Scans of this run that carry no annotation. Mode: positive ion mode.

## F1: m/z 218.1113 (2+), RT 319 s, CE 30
Large, 25-100%: [69.0699 218.1076 216.0152 198.0061 81.0699 95.0856 239.0328 154.0162 139.9880 116.9718]

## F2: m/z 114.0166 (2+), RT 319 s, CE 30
Large, 25-100%: [114.0166 102.5085 93.5033 91.0006]
Medium, 5-25%: [81.9952 93.0049 102.0104 68.0494 101.5090 92.5035]

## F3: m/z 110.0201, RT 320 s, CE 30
Large, 25-100%: [110.0200 88.0043 77.9987 78.9990 89.0083 87.0040]
Medium, 5-25%: [42.0338 98.0136 90.0084 97.0096]

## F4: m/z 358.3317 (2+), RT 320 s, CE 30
Large, 25-100%: [358.3314]
Medium, 5-25%: [312.3258]
Small, 0-5%: [117.9597 286.3103 115.9640 88.0756 340.3210 95.0860 212.0632 83.0853]

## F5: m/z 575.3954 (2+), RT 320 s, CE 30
Large, 25-100%: [309.2788 133.0859]
Medium, 5-25%: [310.2823 123.1168 155.0707 263.2376 177.1125 575.4022]
Small, 0-5%: [121.1013 135.1170]

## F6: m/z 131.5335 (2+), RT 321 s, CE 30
Large, 25-100%: [111.0202 90.5069 99.5122 86.0964]
Medium, 5-25%: [88.0042 78.9990 112.0179 91.5046 131.5335 111.5219]

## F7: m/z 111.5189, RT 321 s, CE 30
Large, 25-100%: [78.9989 88.0042 79.9967 83.9967 42.0338]
Medium, 5-25%: [89.0019 69.9936 97.9999 91.0090 84.9944]

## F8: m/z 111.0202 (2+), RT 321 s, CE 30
Large, 25-100%: [90.5069 99.5122 111.0202 78.9990 88.0042]
Medium, 5-25%: [83.9967 115.9641 91.5046 138.9800 69.9936]

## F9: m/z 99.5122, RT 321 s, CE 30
Large, 25-100%: [69.0335 72.0806 83.0856 71.0494 83.0126 40.9439 42.0338]

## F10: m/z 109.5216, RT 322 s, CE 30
Large, 25-100%: [77.9987 89.0082 87.0040 98.0136]
Medium, 5-25%: [42.0338 68.9934 77.0009 82.9965]
Small, 0-5%: [90.0083 86.0062]

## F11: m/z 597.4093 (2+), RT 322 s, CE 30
Large, 25-100%: [309.2788 133.0859]
Medium, 5-25%: [310.2820 177.1124 283.1752 204.1010]
Small, 0-5%: [279.2316 205.1043 155.0707 284.1821]

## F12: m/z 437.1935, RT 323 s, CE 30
Large, 25-100%: [437.1929]
Small, 0-5%: [303.1202]

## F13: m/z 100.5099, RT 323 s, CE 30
Large, 25-100%: [59.0604]
Medium, 5-25%: [60.0444]

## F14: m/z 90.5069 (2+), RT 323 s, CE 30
Large, 25-100%: [44.0495]
Medium, 5-25%: [149.5934 165.9144]
Small, 0-5%: [120.2338 80.0677]

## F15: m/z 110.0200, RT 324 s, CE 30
Large, 25-100%: [110.0199 88.0042 77.9987 89.0082 78.9989 87.0039]
Medium, 5-25%: [42.0338 98.0135 68.9933 90.0083]

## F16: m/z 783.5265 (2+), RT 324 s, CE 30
Large, 25-100%: [184.0732 311.2941]
Medium, 5-25%: [312.2964 177.1123]
Small, 0-5%: [185.0774 523.4918 524.4980 283.1752 309.2770 175.0973]

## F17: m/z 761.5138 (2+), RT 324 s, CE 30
Large, 25-100%: [184.0732 311.2945]
Medium, 5-25%: [185.0768]
Small, 0-5%: [312.2983 177.1121 186.0777]

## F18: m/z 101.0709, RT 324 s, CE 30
Large, 25-100%: [59.0604 101.0710]
Medium, 5-25%: [60.0444]

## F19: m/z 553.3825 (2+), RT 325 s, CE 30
Large, 25-100%: [309.2787 133.0860]
Medium, 5-25%: [310.2817 177.1122 326.3042]
Small, 0-5%: [155.0703 239.1487 226.9354 131.0705 173.0811]

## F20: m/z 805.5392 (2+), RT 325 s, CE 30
Large, 25-100%: [311.2945]
Medium, 5-25%: [312.2979 177.1123 184.0739]
Small, 0-5%: [283.1743 155.0707 195.1231 175.0972]

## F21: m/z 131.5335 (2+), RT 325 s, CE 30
Large, 25-100%: [111.0201 90.5069 99.5121]
Medium, 5-25%: [86.0964 88.0042 78.9989 131.5334 112.0178 91.5046 111.5218]

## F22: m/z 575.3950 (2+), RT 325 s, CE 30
Large, 25-100%: [309.2787]
Medium, 5-25%: [133.0860 310.2817 177.1122 155.0701]
Small, 0-5%: [123.1170 121.1015 239.2372 263.2369 137.1328]

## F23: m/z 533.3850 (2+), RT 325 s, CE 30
Large, 25-100%: [309.2787 133.0859]
Medium, 5-25%: [310.2825 177.1120 460.3284 741.3923]
Small, 0-5%: [121.1011 131.0700 195.0035 785.4045]

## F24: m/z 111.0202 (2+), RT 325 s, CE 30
Large, 25-100%: [90.5069 99.5122 111.0202 78.9990 88.0042]
Medium, 5-25%: [83.9967 115.9640 91.5046 138.9801 133.9748]

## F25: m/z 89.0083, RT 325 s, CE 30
Large, 25-100%: [72.0445 46.0651 44.0496]
Medium, 5-25%: [77.9988]

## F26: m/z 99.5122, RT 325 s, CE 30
Large, 25-100%: [69.0333 58.0288 82.0649]

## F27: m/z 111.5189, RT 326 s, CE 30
Large, 25-100%: [78.9990 88.0042 79.9967 83.9968 42.0339]
Medium, 5-25%: [89.0020 91.0089 84.9945 69.9937 97.9999]

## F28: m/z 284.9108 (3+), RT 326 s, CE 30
Large, 25-100%: [243.8839 284.9110 233.8996 261.8943 256.9157]
Medium, 5-25%: [215.8891 116.9718 220.8678 95.0856 109.1014]

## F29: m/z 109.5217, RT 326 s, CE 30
Large, 25-100%: [77.9987 89.0083 87.0040 98.0135]
Medium, 5-25%: [42.0338 68.9934 82.9965 77.0011]
Small, 0-5%: [90.0084 86.0064]

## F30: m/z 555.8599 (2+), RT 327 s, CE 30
Large, 25-100%: [309.2789 785.4139]
Medium, 5-25%: [133.0862 310.2827 829.4299 786.4115 1093.6942 917.5900 313.2732 830.4511]

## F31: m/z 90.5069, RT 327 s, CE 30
Large, 25-100%: [44.0495]
Small, 0-5%: [46.5017 44.5488]

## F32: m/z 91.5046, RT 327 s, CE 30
Large, 25-100%: [45.0529 44.0495 78.9897 41.0427]

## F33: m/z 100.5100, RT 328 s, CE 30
Large, 25-100%: [59.0604]
Medium, 5-25%: [60.0444]

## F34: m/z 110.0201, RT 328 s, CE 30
Large, 25-100%: [88.0042 110.0200 77.9987 78.9989 89.0083 87.0040 42.0338]
Medium, 5-25%: [98.0135 83.9967 68.9934]

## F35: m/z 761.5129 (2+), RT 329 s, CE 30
Large, 25-100%: [184.0734 311.2945]
Medium, 5-25%: [185.0768 312.2982]
Small, 0-5%: [186.0771 177.1129]

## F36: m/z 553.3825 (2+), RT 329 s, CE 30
Large, 25-100%: [309.2788]
Medium, 5-25%: [133.0860 310.2820 177.1120 155.0704]
Small, 0-5%: [121.1013 131.0706 135.1167 125.0600 173.0801]

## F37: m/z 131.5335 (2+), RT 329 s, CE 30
Large, 25-100%: [111.0201 90.5069 99.5122 86.0964]
Medium, 5-25%: [78.9989 88.0042 112.0178 131.5334 91.5046 111.5218]

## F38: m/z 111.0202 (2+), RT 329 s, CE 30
Large, 25-100%: [90.5069 99.5122 111.0202 78.9989]
Medium, 5-25%: [88.0042 83.9967 115.9640 91.5046 69.9936 138.9800]

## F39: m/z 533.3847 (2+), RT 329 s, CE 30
Large, 25-100%: [309.2788 741.3863 133.0858]
Medium, 5-25%: [785.4101 310.2814 177.1122 1049.6630]
Small, 0-5%: [873.5538 135.1165 121.1010]

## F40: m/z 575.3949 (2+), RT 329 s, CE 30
Large, 25-100%: [309.2788 133.0859]
Medium, 5-25%: [310.2817 123.1172 187.0964 575.4000 177.1122 155.0707 263.2377 137.1326]

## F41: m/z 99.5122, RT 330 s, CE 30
Large, 25-100%: [69.0335 58.0289 82.0658]

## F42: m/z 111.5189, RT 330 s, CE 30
Large, 25-100%: [78.9989 88.0042 79.9966 83.9967 42.0338]
Medium, 5-25%: [89.0019 69.9936 91.0089 84.9944 98.0000]

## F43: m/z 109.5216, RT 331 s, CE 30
Large, 25-100%: [77.9987 89.0083 87.0040 98.0136]
Medium, 5-25%: [42.0338 68.9934 77.0010 90.0082]
Small, 0-5%: [82.9966 86.0061]

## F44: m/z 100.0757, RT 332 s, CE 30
Large, 25-100%: [100.0756]
Small, 0-5%: [59.0603]

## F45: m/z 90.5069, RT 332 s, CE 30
Large, 25-100%: [44.0495]
Small, 0-5%: [78.4569 86.4893 67.4079 75.7931 43.8265 62.6329]

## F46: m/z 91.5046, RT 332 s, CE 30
Large, 25-100%: [83.5754 45.0529 67.3416 65.4348 55.1053 44.0229 45.8244]

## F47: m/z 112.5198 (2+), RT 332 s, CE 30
Large, 25-100%: [91.5046 100.5098 79.9966 89.0019]
Medium, 5-25%: [84.9944 117.9595 92.5033 101.5085 92.0056 112.5190]

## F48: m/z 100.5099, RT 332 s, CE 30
Large, 25-100%: [59.0604]
Medium, 5-25%: [60.0443]

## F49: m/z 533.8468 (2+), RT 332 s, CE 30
Large, 25-100%: [309.2786 741.3873 785.4085]
Medium, 5-25%: [133.0859 310.2819 742.3870 1049.6575 873.5590 786.4113 1050.6593]

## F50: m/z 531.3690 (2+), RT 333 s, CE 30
Large, 25-100%: [309.2788]
Medium, 5-25%: [133.0859 310.2828 177.1122 155.0707]
Small, 0-5%: [531.3766 111.0441 135.1170 265.2527 121.1011]

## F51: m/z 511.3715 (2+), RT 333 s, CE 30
Large, 25-100%: [309.2787 133.0859]
Medium, 5-25%: [697.3627 310.2817 741.3834 177.1123 339.2900 1005.6335 142.9390 121.1011]

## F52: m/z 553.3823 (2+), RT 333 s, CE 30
Large, 25-100%: [309.2784 133.0859]
Medium, 5-25%: [310.2813 177.1122 155.0707]
Small, 0-5%: [239.1497 121.1016 326.3047 131.0705 535.5416]

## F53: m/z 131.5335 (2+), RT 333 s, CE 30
Large, 25-100%: [111.0201 90.5069 99.5122 86.0964]
Medium, 5-25%: [88.0042 78.9989 131.5334 112.0178 91.5046 111.5218]

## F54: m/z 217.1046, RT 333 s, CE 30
Large, 25-100%: [217.1045]
Small, 0-5%: [135.9258 52.0422 82.9073]

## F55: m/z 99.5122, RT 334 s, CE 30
Large, 25-100%: [69.0334 65.0757 82.0647]

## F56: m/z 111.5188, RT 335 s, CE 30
Large, 25-100%: [78.9990 88.0043 79.9967 83.9968]
Medium, 5-25%: [42.0338 89.0019 69.9937 84.9944 91.0090 97.9997]

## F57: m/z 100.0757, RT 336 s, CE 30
Large, 25-100%: [100.0756]
Small, 0-5%: [59.0604]

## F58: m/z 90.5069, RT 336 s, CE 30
Large, 25-100%: [44.0495]
Medium, 5-25%: [72.0807]

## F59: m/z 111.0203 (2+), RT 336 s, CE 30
Large, 25-100%: [90.5070 111.0202 99.5122 78.9990 88.0043]
Medium, 5-25%: [83.9968 115.9640 91.5046 138.9802 91.0088]

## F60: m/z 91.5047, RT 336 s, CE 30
Large, 25-100%: [72.8914 44.0496 84.8839]

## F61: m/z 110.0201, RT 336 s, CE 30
Large, 25-100%: [110.0200 88.0042 77.9987 89.0082 87.0040 78.9989]
Medium, 5-25%: [42.0338 98.0135 68.9934 90.0084]

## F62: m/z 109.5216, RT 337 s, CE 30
Large, 25-100%: [77.9987 89.0083 87.0040 98.0136]
Medium, 5-25%: [42.0338 68.9934 82.9965 90.0085]
Small, 0-5%: [77.0009 99.0138]

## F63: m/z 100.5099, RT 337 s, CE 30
Large, 25-100%: [59.0604]
Medium, 5-25%: [60.0443]

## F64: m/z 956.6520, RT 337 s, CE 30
Large, 25-100%: [309.2787]
Medium, 5-25%: [133.0859]
Small, 0-5%: [310.2820 111.0440 155.0704]

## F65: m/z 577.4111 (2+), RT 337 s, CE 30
Large, 25-100%: [309.2787 133.0860]
Medium, 5-25%: [310.2822 352.2506 334.2415 177.1124 335.2460 265.0442 353.2561 121.1013]

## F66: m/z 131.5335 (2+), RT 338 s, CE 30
Large, 25-100%: [111.0202 90.5069 99.5122 86.0964]
Medium, 5-25%: [78.9989 88.0042 131.5334 112.0178 91.5046 111.5219]

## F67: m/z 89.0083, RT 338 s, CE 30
Large, 25-100%: [72.0445 46.0652 44.0496]

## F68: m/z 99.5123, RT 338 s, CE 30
Large, 25-100%: [58.0289 69.0335 83.0851]

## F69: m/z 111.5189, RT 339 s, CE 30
Large, 25-100%: [78.9990 88.0043 79.9967 83.9968 89.0019 42.0338]
Medium, 5-25%: [91.0089 84.9944 69.9935 97.9997]

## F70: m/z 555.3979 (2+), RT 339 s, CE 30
Large, 25-100%: [309.2787 133.0860]
Medium, 5-25%: [310.2825 177.1122 313.2723 785.4211]
Small, 0-5%: [537.5430 536.5381 226.9319 297.1687]

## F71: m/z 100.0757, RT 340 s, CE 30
Large, 25-100%: [100.0757]
Small, 0-5%: [59.0604]

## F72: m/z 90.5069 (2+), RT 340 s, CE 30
Large, 25-100%: [44.0495]
Medium, 5-25%: [78.9988]
Small, 0-5%: [51.8348 77.9205 70.2857 73.3185 96.2843]

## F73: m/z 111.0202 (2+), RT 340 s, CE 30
Large, 25-100%: [90.5070 111.0202 99.5122 78.9990 88.0043]
Medium, 5-25%: [83.9968 115.9640 91.5046 69.9936 138.9801]

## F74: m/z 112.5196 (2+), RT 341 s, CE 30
Large, 25-100%: [91.5047 100.5099 79.9967 89.0019]
Medium, 5-25%: [92.5033 84.9944 117.9595 92.0058 101.5087 112.5190]

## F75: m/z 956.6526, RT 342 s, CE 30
Large, 25-100%: [309.2787]
Medium, 5-25%: [133.0860]
Small, 0-5%: [310.2820 155.0703 111.0443]

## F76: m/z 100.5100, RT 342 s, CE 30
Large, 25-100%: [59.0604]
Medium, 5-25%: [60.0444]

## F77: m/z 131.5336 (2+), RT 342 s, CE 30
Large, 25-100%: [111.0202 90.5069 99.5122 86.0964]
Medium, 5-25%: [88.0042 131.5334 78.9990 112.0178 111.5219 91.5046]

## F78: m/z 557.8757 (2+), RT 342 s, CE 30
Large, 25-100%: [309.2787 789.4449 790.4463 833.4672]
Medium, 5-25%: [310.2822 133.0866 921.6110 834.4813 965.6362 877.5862]

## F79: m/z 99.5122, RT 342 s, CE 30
Large, 25-100%: [69.0335 58.0289 72.0444 67.9714]

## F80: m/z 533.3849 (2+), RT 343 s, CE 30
Large, 25-100%: [309.2789 133.0859]
Medium, 5-25%: [310.2827 177.1120 533.3834]
Small, 0-5%: [135.1169 741.3951 121.1015 134.0891 131.0706]

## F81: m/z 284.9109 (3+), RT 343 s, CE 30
Large, 25-100%: [243.8841 284.9108 261.8946 233.9001 215.8888 256.9159]
Medium, 5-25%: [220.8684 116.9722 238.8777 95.0856]

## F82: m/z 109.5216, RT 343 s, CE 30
Large, 25-100%: [77.9987 87.0040 89.0083]
Medium, 5-25%: [98.0136 42.0338 68.9934 82.9965 77.0012 90.0084]
Small, 0-5%: [86.0064]

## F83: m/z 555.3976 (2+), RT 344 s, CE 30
Large, 25-100%: [309.2789 133.0860]
Medium, 5-25%: [310.2819 177.1118 313.2731]
Small, 0-5%: [536.5419 135.1171 537.5438 134.0897 131.0704]

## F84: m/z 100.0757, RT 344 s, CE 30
Large, 25-100%: [100.0756]
Small, 0-5%: [59.0604]

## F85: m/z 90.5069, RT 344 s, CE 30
Large, 25-100%: [44.0495]
Small, 0-5%: [67.0218]

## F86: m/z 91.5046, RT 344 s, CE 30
Large, 25-100%: [83.0031 64.4878 55.4166 45.4187 76.1207]

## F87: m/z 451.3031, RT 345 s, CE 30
Large, 25-100%: [173.0783 451.3030]
Small, 0-5%: [171.0627]

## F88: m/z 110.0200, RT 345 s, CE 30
Large, 25-100%: [110.0200 77.9987 88.0042 87.0040 89.0083 78.9989]
Medium, 5-25%: [42.0338 98.0136 68.9934 90.0084]

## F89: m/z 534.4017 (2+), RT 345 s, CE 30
Large, 25-100%: [279.2318 309.2788 310.2821 133.0859 123.1168]
Medium, 5-25%: [137.1325 209.1532 261.2211 177.1122 151.1478]

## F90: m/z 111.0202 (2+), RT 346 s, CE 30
Large, 25-100%: [90.5069 111.0201 99.5121 78.9989 88.0042]
Medium, 5-25%: [83.9967 115.9639 91.5046 138.9800 91.0087]

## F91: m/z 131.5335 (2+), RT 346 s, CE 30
Large, 25-100%: [111.0202 90.5069 99.5122 86.0964]
Medium, 5-25%: [88.0042 131.5334 78.9989 112.0179 111.5218 91.5046]

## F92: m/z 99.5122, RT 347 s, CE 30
Large, 25-100%: [69.0334 58.0290 82.0652 83.0853]

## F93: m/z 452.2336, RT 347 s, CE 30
Large, 25-100%: [452.2335 173.0783]
Medium, 5-25%: [174.0817]
Small, 0-5%: [171.0626 172.0666]

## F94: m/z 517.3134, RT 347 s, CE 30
Large, 25-100%: [517.3130]
Small, 0-5%: [89.0596 309.2792 95.0853 310.2817 279.2313 81.0696]

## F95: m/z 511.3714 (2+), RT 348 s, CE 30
Large, 25-100%: [309.2787 133.0859]
Medium, 5-25%: [310.2827 177.1123 255.2103 339.2888]
Small, 0-5%: [135.1168 273.2212 121.1012 109.1012]

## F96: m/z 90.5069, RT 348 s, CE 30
Large, 25-100%: [44.0495]
Small, 0-5%: [54.9797 51.9956]

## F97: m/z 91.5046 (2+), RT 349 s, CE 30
Large, 25-100%: [45.0529 44.0496 114.1925 174.4093 83.9433 127.6513 56.9765 181.0146 76.6688 45.2560]

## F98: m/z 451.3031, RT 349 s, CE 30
Large, 25-100%: [173.0784 451.3036]
Medium, 5-25%: [171.0629]
Small, 0-5%: [89.0597]

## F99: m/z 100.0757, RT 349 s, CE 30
Large, 25-100%: [100.0756]
Small, 0-5%: [59.0604]

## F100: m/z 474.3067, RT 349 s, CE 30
Large, 25-100%: [267.0898 321.1368 249.0794 305.1418 323.1526 283.0848 265.0741 290.1060 346.1681 339.1473]

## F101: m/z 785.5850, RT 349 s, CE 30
Large, 25-100%: [184.0732]
Medium, 5-25%: [309.2788 310.2822 185.0766 89.0597]
Small, 0-5%: [86.0963 133.0859]

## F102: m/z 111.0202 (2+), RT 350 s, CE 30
Large, 25-100%: [90.5070 111.0202 99.5122 78.9990]
Medium, 5-25%: [88.0043 83.9968 115.9640 91.5046 138.9801 131.5332]

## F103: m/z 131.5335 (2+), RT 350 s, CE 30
Large, 25-100%: [111.0202 90.5069 99.5122 86.0964]
Medium, 5-25%: [131.5334 112.0178 88.0042 78.9989 111.5219 91.5046]

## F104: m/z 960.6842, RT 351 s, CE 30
Large, 25-100%: [309.2787]
Medium, 5-25%: [133.0860]
Small, 0-5%: [310.2824 177.1119]

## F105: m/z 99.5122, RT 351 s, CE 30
Large, 25-100%: [69.0336 58.0291 83.0856 72.0807 55.0540 45.9752]

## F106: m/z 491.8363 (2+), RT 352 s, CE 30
Large, 25-100%: [657.3670 309.2786 701.3909 965.6398]
Medium, 5-25%: [658.3688 702.3942 207.1012 966.6426 280.2335 310.2813]

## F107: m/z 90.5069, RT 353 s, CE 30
Large, 25-100%: [44.0495]
Small, 0-5%: [72.0809 63.0708]

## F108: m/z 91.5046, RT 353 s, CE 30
Large, 25-100%: [44.4549 89.2293 47.1745 55.1918 43.1539 54.6585]

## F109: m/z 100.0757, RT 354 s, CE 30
Large, 25-100%: [100.0757]
Small, 0-5%: [59.0604]

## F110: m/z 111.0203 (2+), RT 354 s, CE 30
Large, 25-100%: [90.5069 111.0202 99.5122 78.9990]
Medium, 5-25%: [88.0042 83.9967 115.9640 91.5046 138.9801 133.9745]

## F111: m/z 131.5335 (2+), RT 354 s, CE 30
Large, 25-100%: [111.0201 90.5069 99.5122 86.0964]
Medium, 5-25%: [131.5334 88.0042 112.0178 78.9989 111.5218 91.5046]

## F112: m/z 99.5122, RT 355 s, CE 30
Large, 25-100%: [69.0335 83.0857 71.0490 58.0289 49.9479 63.9527]

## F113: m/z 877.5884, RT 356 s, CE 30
Large, 25-100%: [877.5853]
Small, 0-5%: [133.0857]

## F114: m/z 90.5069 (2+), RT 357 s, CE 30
Large, 25-100%: [44.0495]
Small, 0-5%: [58.0476 57.2716 152.7047 68.2246 74.1023 131.6659 144.3868 56.6214 154.8152]

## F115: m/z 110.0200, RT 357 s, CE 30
Large, 25-100%: [110.0200 77.9987 87.0040]
Medium, 5-25%: [88.0042 89.0083 78.9989 42.0338 98.0135 90.0082 68.9934]

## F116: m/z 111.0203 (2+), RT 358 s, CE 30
Large, 25-100%: [90.5069 111.0202 99.5122 78.9990]
Medium, 5-25%: [88.0042 83.9967 115.9639 138.9801 91.5046 133.9748]

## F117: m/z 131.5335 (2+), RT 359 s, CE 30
Large, 25-100%: [111.0202 90.5069 99.5122 86.0964]
Medium, 5-25%: [131.5334 112.0179 88.0042 78.9990 91.5046 111.5218]

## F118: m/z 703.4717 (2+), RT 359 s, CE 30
Large, 25-100%: [184.0734 309.2791]
Medium, 5-25%: [177.1122 311.2938 339.2901 563.5036 340.2946 562.4904 310.2824 313.2740]

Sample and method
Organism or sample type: Lacticaseibacillus casei
MS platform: Thermo Orbitrap Exploris 120
Method: positive ion mode, reversed phase
Time: 2 hours
Medium: MRS
Genotype: wild type
Material: bacterial cells
Treatment: hydrogen peroxide oxidative stress
Dose: 1.5 mM
Study: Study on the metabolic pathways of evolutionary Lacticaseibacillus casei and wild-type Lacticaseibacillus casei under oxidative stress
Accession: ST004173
